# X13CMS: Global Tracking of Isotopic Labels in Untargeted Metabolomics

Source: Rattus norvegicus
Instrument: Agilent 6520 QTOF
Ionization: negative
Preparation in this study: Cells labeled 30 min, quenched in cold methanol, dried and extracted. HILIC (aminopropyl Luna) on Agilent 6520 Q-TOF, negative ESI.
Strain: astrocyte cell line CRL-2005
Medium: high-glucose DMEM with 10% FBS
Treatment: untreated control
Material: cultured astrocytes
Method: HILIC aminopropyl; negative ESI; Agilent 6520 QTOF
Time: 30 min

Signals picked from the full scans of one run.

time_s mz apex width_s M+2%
1402 276.988 2.3e3 33 -
1403 249.032 3.2e3 6 -
1404 144.973 4.4e3 55 -
1404 158.004 2.9e3 10 -
1405 292.965 3.9e3 38 -
1405 308.943 3.3e3 41 -
1405 390.942 2.6e3 35 -
1408 260.855 2.1e3 13 -
1409 268.919 3.3e3 27 -
1409 223.025 2.7e3 9 -
1410 131.082 4.8e3 52 -
1411 326.122 5.0e3 40 -
1411 262.976 2.4e3 17 -
1412 91.023 2.5e3 7 -
1412 244.878 2.5e3 50 -
1414 376.926 2.2e3 41 -
1415 284.893 2.4e3 34 -
1416 338.873 3.0e3 7 -
1416 262.973 2.9e3 54 -
1418 362.910 2.5e3 11 -
1418 268.912 2.4e3 12 -
1419 352.879 2.4e3 22 -
1421 210.960 4.6e3 47 -
1421 294.920 4.0e3 50 -
1421 129.040 3.9e3 11 -
1421 325.050 3.3e3 62 -
1422 362.906 3.3e3 43 -
1422 240.960 2.5e3 48 -
1423 310.889 2.2e3 9 -
1424 194.987 5.4e3 54 -
1424 278.947 4.8e3 54 -
1425 338.869 3.7e3 8 -
1425 240.047 2.6e3 53 -
1425 100.964 2.2e3 68 -
1427 260.852 2.7e3 30 -
1427 378.881 2.5e3 8 -
1427 170.944 2.3e3 60 -
1428 120.927 7.8e3 64 -
1428 409.010 2.2e3 52 -
1430 225.060 2.9e3 57 -
